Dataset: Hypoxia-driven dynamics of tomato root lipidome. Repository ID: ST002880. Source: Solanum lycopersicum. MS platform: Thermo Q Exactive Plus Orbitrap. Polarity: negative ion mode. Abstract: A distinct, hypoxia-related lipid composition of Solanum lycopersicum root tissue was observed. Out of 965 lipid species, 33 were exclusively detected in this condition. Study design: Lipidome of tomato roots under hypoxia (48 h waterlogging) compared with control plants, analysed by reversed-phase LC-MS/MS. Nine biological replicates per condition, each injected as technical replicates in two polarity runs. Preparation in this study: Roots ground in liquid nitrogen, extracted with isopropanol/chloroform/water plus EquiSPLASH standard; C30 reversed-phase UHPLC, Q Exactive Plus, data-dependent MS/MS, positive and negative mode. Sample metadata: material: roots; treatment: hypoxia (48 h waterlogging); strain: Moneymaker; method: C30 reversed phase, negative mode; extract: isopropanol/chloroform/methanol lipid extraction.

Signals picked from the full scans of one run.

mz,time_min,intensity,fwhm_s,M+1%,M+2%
433.3684,24.89,1.2e5,47,-,-
113.0231,24.92,2.5e5,8,-,-
213.9100,24.93,2.6e5,31,11,-
227.9813,24.93,1.1e5,31,-,-
214.9086,24.93,8.7e4,9,-,-
319.8725,24.93,8.6e4,7,-,-
197.9623,24.94,2.5e5,17,-,-
271.0158,24.95,3.9e5,31,8,-
280.8981,24.95,2.1e5,6,13,-
210.9157,24.95,1.3e5,31,-,-
288.8647,24.95,1.1e5,7,-,-
117.9349,24.97,5.3e5,5,-,-
294.9501,24.97,2.2e5,16,14,-
100.9244,24.97,1.6e5,63,9,-
290.8655,24.97,1.3e5,32,-,-
180.9721,24.97,1.2e5,33,-,-
287.8659,24.97,9.3e4,31,-,-
284.8669,24.97,7.9e4,32,-,-
118.9351,24.97,7.4e4,36,-,-
160.8915,24.97,7.2e4,34,-,-
176.9122,24.97,6.0e4,33,-,-
200.8580,24.98,2.0e5,8,-,-
334.8544,24.98,1.4e5,8,-,-
333.8556,24.98,1.2e5,6,-,-
330.8566,24.98,1.1e5,8,14,64
338.8574,24.98,9.3e4,6,-,-
113.0228,25.02,2.3e5,8,-,-
129.0543,25.02,9.0e4,534,-,-
868.6795,25.04,6.3e4,5,57,-
722.4708,25.04,5.9e4,7,75,-
112.9446,25.07,2.0e5,12,-,-
112.9805,25.08,1.9e5,26,-,-
112.9802,25.09,2.0e5,25,-,-
145.0494,25.10,2.5e5,92,-,-
214.8457,25.10,5.6e4,17,-,-
131.0336,25.12,1.3e5,911,-,-
148.9176,25.15,9.8e4,142,-,-
222.8776,25.17,5.4e5,9,-,-
117.9349,25.17,3.8e5,8,-,-
220.8768,25.17,3.5e5,9,-,-
216.8789,25.17,3.4e5,7,-,-
219.8780,25.17,3.3e5,8,-,-
221.8782,25.17,2.3e5,7,-,-
146.9224,25.17,1.4e5,11,-,-
899.6976,25.17,1.3e5,8,71,23
147.9199,25.17,1.0e5,251,-,-
184.8888,25.17,9.9e4,9,17,74
160.8915,25.17,8.0e4,13,-,-
342.8546,25.17,7.3e4,9,-,-
192.8895,25.20,7.3e4,8,-,-
146.9647,25.20,6.0e4,10,-,-
189.8881,25.20,5.9e4,8,-,-
113.9874,25.23,5.4e5,5,-,-
112.9441,25.25,1.2e5,5,-,-
116.9196,25.27,3.7e5,3,-,-
113.0230,25.27,2.2e5,16,-,-
887.6978,25.28,3.3e5,8,62,22
856.6796,25.30,9.4e4,6,45,17
731.6342,25.30,9.4e4,6,52,17
158.9896,25.31,9.8e4,5,-,-
112.9873,25.32,1.9e5,44,-,-
112.9444,25.32,1.8e5,4,-,-
639.5718,25.32,9.0e4,6,48,-
117.9349,25.34,5.0e5,5,-,-
755.5806,25.34,7.3e4,6,34,-
286.8651,25.34,6.7e4,19,-,-
667.6033,25.35,2.5e5,7,42,-
113.9248,25.35,2.4e5,9,-,-
117.9176,25.35,1.7e5,87,-,-
112.9452,25.37,2.2e5,12,-,-
146.9222,25.37,1.3e5,25,-,-
113.0214,25.37,6.7e4,10,-,-
117.0543,25.37,5.9e4,670,-,-
200.8580,25.39,1.8e5,20,-,-
117.9349,25.41,4.7e5,5,-,-
113.0237,25.41,2.1e5,12,-,-
114.9884,25.41,1.5e5,76,-,-
227.9813,25.41,1.1e5,29,-,-
333.8557,25.43,1.2e5,20,-,-
332.8548,25.43,7.3e4,20,-,-
243.9527,25.43,6.8e4,23,-,-
182.9876,25.44,1.2e5,256,-,-
241.8561,25.46,6.1e4,10,-,-
271.0159,25.47,5.0e5,28,6,-
294.9501,25.47,2.9e5,22,15,-
280.8981,25.47,2.8e5,10,11,-
142.9277,25.47,2.4e5,36,-,-
112.9463,25.47,1.7e5,15,-,-
257.9083,25.47,5.8e4,14,-,-
258.9006,25.48,4.5e5,29,-,-
149.9356,25.48,4.3e5,216,4,-
197.9623,25.48,3.4e5,24,-,-
213.9100,25.48,2.6e5,25,12,-
259.9004,25.48,1.1e5,19,-,-
317.0056,25.48,9.1e4,18,-,-
335.8558,25.48,9.0e4,20,-,-
338.8575,25.48,8.3e4,20,-,-
127.0386,25.48,7.0e4,53,-,-
117.9349,25.49,4.8e5,4,-,-
112.9802,25.51,2.4e5,28,-,-
319.8724,25.51,7.9e4,10,-,-
214.9086,25.51,7.1e4,19,-,-
117.9349,25.53,4.8e5,15,-,-
336.8554,25.54,1.9e5,21,-,-
158.9896,25.54,9.1e4,3,-,-
113.9248,25.55,2.3e5,63,-,-
334.8544,25.55,1.4e5,30,-,-
330.8567,25.55,1.3e5,18,16,-
160.9781,25.57,7.3e4,49,-,-
134.8933,25.59,5.4e5,56,-,-
113.0227,25.59,2.5e5,7,-,-
212.8489,25.59,2.0e5,33,-,-
210.8482,25.59,1.6e5,19,-,-
209.8491,25.59,1.4e5,33,-,-
206.8500,25.59,1.3e5,23,-,-
882.6952,25.59,9.5e4,6,54,-
214.8508,25.59,8.5e4,19,-,-
214.8457,25.59,6.4e4,18,-,-
136.8903,25.61,1.7e5,59,-,-
208.8480,25.61,1.1e5,20,-,-
913.7135,25.66,4.0e5,4,55,18
116.9197,25.66,3.3e5,4,-,-
138.0183,25.68,1.6e5,215,-,-
693.6189,25.68,7.0e4,7,67,-
146.9222,25.71,1.1e5,3,-,-
887.6976,25.72,1.5e5,6,52,15
112.9462,25.73,1.6e5,4,-,-
258.9005,25.78,4.0e5,11,-,-
112.9801,25.78,2.0e5,14,-,-
336.8553,25.78,1.8e5,12,-,-
112.9804,25.78,1.8e5,20,-,-
200.8580,25.78,1.4e5,11,-,-
334.8545,25.78,1.1e5,13,-,-
259.9004,25.78,9.3e4,9,-,-
335.8558,25.78,8.3e4,12,-,-
117.9349,25.81,4.3e5,20,-,-
186.1126,25.81,9.0e4,1042,-,-
332.8547,25.81,6.1e4,10,-,-
145.0494,25.83,2.7e5,135,-,-
220.8769,25.88,4.2e5,28,-,-
219.8780,25.88,3.9e5,32,-,-
224.8797,25.88,2.7e5,15,-,-
221.8782,25.88,2.4e5,17,-,-
261.9140,25.88,2.3e5,16,-,-
190.8874,25.88,1.7e5,19,-,-
146.9223,25.88,1.7e5,20,-,-
163.8391,25.88,1.4e5,9,-,-
187.8879,25.88,1.3e5,16,-,-
188.8869,25.88,1.3e5,13,-,-
264.9342,25.88,1.2e5,9,-,-
165.8362,25.88,1.2e5,9,-,-
260.9161,25.88,1.1e5,23,-,-
128.9582,25.88,1.1e5,323,-,-
160.8915,25.88,1.0e5,14,-,-
190.8585,25.88,1.0e5,12,-,-
342.8547,25.88,9.9e4,11,-,-
236.0825,25.88,9.2e4,163,-,-
235.0845,25.88,9.0e4,224,-,-
183.8969,25.88,8.5e4,10,-,-
129.9744,25.88,8.1e4,11,-,-
192.8895,25.88,7.3e4,17,-,-
194.9291,25.88,6.0e4,32,-,-
158.8920,25.88,5.9e4,14,-,-
162.8923,25.91,1.7e5,18,8,-
146.9647,25.91,1.6e5,13,-,-
293.0490,25.91,1.6e5,7,-,-
184.8888,25.91,1.2e5,16,22,60
170.8322,25.91,1.1e5,12,-,-
159.8927,25.91,1.0e5,27,-,-
341.8570,25.91,1.0e5,12,-,-
156.8937,25.91,8.9e4,18,-,-
189.8881,25.91,8.0e4,16,-,-
168.8352,25.91,7.5e4,12,-,-
251.8850,25.91,7.5e4,12,-,-
144.0266,25.91,7.3e4,11,-,-
173.8680,25.91,6.9e4,9,-,-
164.8943,25.91,6.8e4,16,-,-
192.8556,25.91,6.7e4,15,-,-
285.0315,25.91,5.9e4,15,-,-
397.8886,25.91,5.7e4,16,-,-
128.0339,25.94,8.5e4,430,-,-
329.9013,25.94,7.1e4,16,-,-
280.8981,25.95,4.2e5,13,-,-
243.8532,25.95,8.3e4,13,-,-
294.9501,25.97,5.5e5,15,11,-
154.9725,25.97,1.6e5,12,-,-
195.0242,25.97,1.3e5,11,-,-
241.8561,25.97,1.2e5,15,-,-
234.9234,25.97,6.8e4,15,-,-
281.8980,25.97,6.1e4,12,-,-
319.8725,25.98,9.8e4,15,-,-
913.7133,26.00,2.4e5,4,50,17
112.9802,26.04,2.0e5,22,-,-
158.9897,26.04,1.2e5,33,-,-
901.7135,26.04,6.1e4,6,63,-
116.9196,26.06,4.1e5,5,-,-
113.0233,26.06,2.1e5,5,-,-
117.9349,26.08,4.0e5,8,-,-
332.8547,26.08,7.2e4,27,-,-
112.9455,26.08,2.0e5,17,-,-
336.8554,26.08,1.8e5,28,16,-
333.8557,26.08,1.3e5,27,-,-
330.8567,26.09,1.1e5,27,-,-
134.8933,26.12,4.9e5,32,-,-
210.8482,26.12,1.6e5,25,-,-
334.8545,26.12,1.3e5,28,-,-
206.8500,26.13,1.6e5,26,-,-
113.0219,26.13,1.1e5,7,-,-
146.9221,26.13,1.1e5,8,-,-
211.8500,26.13,7.0e4,25,-,-
209.8491,26.16,1.6e5,25,-,-
214.8457,26.16,7.1e4,26,-,-
927.7292,26.19,1.5e5,9,64,22
113.0228,26.23,2.2e5,10,-,-
117.9349,26.25,3.5e5,5,-,-
112.9802,26.25,2.2e5,27,-,-
103.0385,26.25,1.6e5,43,-,-
112.9448,26.26,2.0e5,8,-,-
669.6189,26.28,5.1e5,7,49,-
338.8574,26.28,8.1e4,29,20,-
915.7290,26.32,1.6e5,6,82,25
150.8883,26.32,5.8e4,26,-,-
113.0229,26.34,2.4e5,4,-,-
142.9277,26.35,1.5e5,28,-,-
158.9897,26.38,1.0e5,111,-,-
335.8557,26.38,9.2e4,27,-,-
116.9194,26.39,4.6e5,9,-,-
117.9349,26.39,3.9e5,28,-,-
112.9458,26.39,2.1e5,11,-,-
100.9446,26.39,5.7e4,27,-,-
317.0055,26.41,8.5e4,22,10,-
112.9800,26.47,1.9e5,14,-,-
927.7293,26.47,1.5e5,5,46,15
103.0385,26.47,1.3e5,10,-,-
243.8532,26.47,8.9e4,14,-,-
384.9349,26.47,6.9e4,15,-,-
146.9223,26.50,1.4e5,9,-,-
161.8928,26.50,6.0e4,18,-,-
280.8980,26.52,3.5e5,15,14,-
138.0183,26.52,1.3e5,7,-,-
234.9234,26.52,7.2e4,14,-,-
799.6970,26.52,6.7e4,5,77,-
262.9114,26.53,6.0e4,12,-,-
216.8789,26.55,3.5e5,14,-,-
218.8772,26.55,2.5e5,12,-,-
264.9342,26.55,1.6e5,9,-,-
146.9647,26.55,1.4e5,13,-,-
170.8321,26.55,1.4e5,10,-,-
293.0489,26.55,1.3e5,10,9,-
190.8584,26.55,1.1e5,13,-,-
129.9744,26.55,8.8e4,11,-,-
192.8556,26.55,8.3e4,11,-,-
251.8849,26.55,7.1e4,14,-,-
173.8680,26.55,6.1e4,5,-,-
154.9724,26.56,2.2e5,11,-,-
163.8391,26.56,1.7e5,9,-,-
195.0241,26.56,1.6e5,10,-,-
165.8362,26.56,1.5e5,9,-,-
241.8561,26.56,1.3e5,13,-,-
144.0265,26.56,1.1e5,9,-,-
168.8351,26.56,8.5e4,11,-,-
183.8969,26.56,8.1e4,11,-,-
186.8871,26.56,7.8e4,11,-,-
146.9223,26.62,1.0e5,8,-,-
683.6343,26.64,2.1e5,6,68,15
112.9456,26.65,1.9e5,6,-,-
112.9801,26.65,1.6e5,15,-,-
113.0239,26.66,1.4e5,14,-,-
127.0386,26.66,6.8e4,544,-,-
915.7290,26.67,2.9e5,5,67,22
113.0228,26.68,2.1e5,3,-,-
103.0385,26.69,1.3e5,19,-,-
112.9803,26.73,2.1e5,16,-,-
259.9004,26.73,7.7e4,9,-,-
929.7445,26.75,9.4e4,6,65,-
234.9234,26.78,9.6e4,9,-,-
190.8584,26.78,9.1e4,12,-,-
272.0191,26.78,7.4e4,9,-,-
293.0490,26.78,6.3e4,6,-,-
280.8981,26.80,4.2e5,7,11,-
218.8772,26.80,1.7e5,10,-,-
154.9724,26.80,1.7e5,6,-,-
170.8322,26.80,9.9e4,7,-,-
195.0242,26.80,9.9e4,6,-,-
163.8391,26.80,9.1e4,6,-,-
384.9350,26.80,7.2e4,8,-,-
165.8362,26.80,6.1e4,7,-,-
264.9343,26.80,5.9e4,6,-,-
134.8936,26.82,2.5e5,8,-,-
941.7444,26.88,4.3e5,6,67,25
112.9802,26.89,1.9e5,15,-,-
103.0385,26.89,1.5e5,26,-,-
929.7445,26.89,1.3e5,6,71,-
112.9465,26.93,1.1e5,6,-,-
333.8557,26.94,1.3e5,12,-,-
335.8558,26.94,8.7e4,8,-,-
134.8933,26.96,5.0e5,33,-,-
116.9194,26.96,4.2e5,40,-,-
117.9349,26.96,3.6e5,71,-,-
336.8553,26.96,1.7e5,14,12,44
317.0055,26.96,1.2e5,19,-,-
334.8544,26.96,1.2e5,21,-,-
330.8567,26.96,1.1e5,9,14,-
185.0809,26.96,8.6e4,531,-,-
302.9537,26.96,5.7e4,6,-,-
955.7601,27.02,4.4e5,8,62,20
180.9720,27.06,4.1e5,11,-,-
154.9725,27.06,3.0e5,8,-,-
929.7448,27.06,2.2e5,6,57,21
195.0242,27.06,1.7e5,9,-,-
170.8322,27.06,1.3e5,11,-,-
264.9342,27.06,1.0e5,6,-,-
165.8362,27.06,9.4e4,7,-,-
293.0489,27.06,8.8e4,6,-,-
168.8351,27.06,8.4e4,13,-,-
163.8391,27.06,8.2e4,11,-,-
129.9744,27.06,8.1e4,8,-,-
196.8781,27.06,8.1e4,11,-,-
144.0265,27.06,8.0e4,9,-,-
172.8290,27.06,6.4e4,9,-,-
113.9874,27.11,5.4e5,8,-,-
112.9460,27.11,1.9e5,13,-,-
146.9223,27.11,9.5e4,36,-,-
943.7601,27.14,4.4e5,5,64,24
112.9805,27.14,1.4e5,6,-,-
113.0242,27.23,7.8e4,7,-,-
955.7602,27.25,4.3e5,5,59,18
112.9448,27.25,1.9e5,9,-,-
943.7599,27.26,1.2e5,4,-,-
243.8532,27.28,8.6e4,25,-,-
280.8981,27.29,3.6e5,22,-,-
113.0227,27.29,2.1e5,7,-,-
112.9799,27.29,1.9e5,13,-,-
241.8561,27.29,1.3e5,26,-,-
348.8855,27.29,5.7e4,18,-,-
711.6658,27.31,3.0e5,5,59,16
384.9350,27.31,1.6e5,19,-,-
234.9234,27.31,1.3e5,25,-,-
285.0314,27.31,6.3e4,17,-,-
296.8929,27.31,5.7e4,6,-,-
295.9502,27.32,6.5e4,25,-,-
146.9221,27.34,6.7e4,6,-,-
112.9459,27.37,1.7e5,2,-,-
113.0235,27.37,1.2e5,3,-,-
112.9803,27.38,1.8e5,11,-,-
146.9224,27.38,7.1e4,7,-,-
101.9321,27.38,5.9e4,4,-,-
113.0226,27.40,2.1e5,3,-,-
943.7602,27.41,3.2e5,5,61,23
113.0238,27.44,1.4e5,10,-,-
957.7760,27.48,3.2e5,5,68,22
112.9460,27.49,2.0e5,4,-,-
112.9799,27.49,1.9e5,10,-,-
113.0225,27.54,2.5e5,11,-,-
146.9220,27.56,6.5e4,8,-,-
969.7760,27.58,3.6e5,5,72,25
112.9447,27.60,1.8e5,7,-,-
957.7759,27.60,1.4e5,5,69,-
112.9802,27.63,2.1e5,25,-,-
146.9222,27.64,6.7e4,40,-,-
983.7912,27.70,1.4e5,8,57,21
280.8981,27.72,4.8e5,17,-,-
149.9356,27.72,2.1e5,76,-,-
165.8362,27.72,8.0e4,9,-,-
129.9744,27.72,7.7e4,9,-,-
163.8391,27.72,7.5e4,9,-,-
264.9342,27.72,7.0e4,9,-,-
112.9457,27.77,1.9e5,12,-,-
971.7915,27.79,3.5e5,5,71,24
113.0222,27.82,2.1e5,8,-,-
112.9803,27.84,2.0e5,31,-,-
739.6972,27.88,3.1e5,6,58,-
145.0494,27.91,2.8e5,182,-,-
228.9935,27.93,9.1e4,225,-,-
997.8071,28.00,8.2e4,5,72,-
113.0227,28.06,2.4e5,10,-,-
112.9805,28.08,2.0e5,23,-,-
112.9807,28.08,1.9e5,7,-,-
114.9883,28.08,1.5e5,183,-,-
985.8062,28.08,9.7e4,4,72,-
397.8885,28.09,9.7e4,135,-,-
753.7127,28.13,2.4e5,4,67,18
112.9449,28.17,2.0e5,13,-,-
113.0239,28.17,1.3e5,5,-,-
281.8980,28.19,6.3e4,52,-,-
280.8981,28.21,5.0e5,67,-,-
146.9647,28.21,2.1e5,23,-,-
243.9527,28.21,1.4e5,30,-,-
168.8351,28.21,1.2e5,23,-,-
157.0495,28.21,8.3e4,1292,-,-
129.9743,28.21,6.5e4,13,-,-
249.9635,28.24,3.1e5,115,-,-
163.8391,28.24,1.5e5,9,-,-
293.0489,28.24,1.2e5,9,-,-
184.8889,28.24,9.7e4,67,14,59
264.9342,28.24,8.5e4,10,-,-
296.8928,28.24,5.7e4,75,-,-
192.8895,28.26,6.6e4,16,-,-
134.8933,28.33,5.2e5,12,-,-
112.9802,28.33,2.0e5,25,-,-
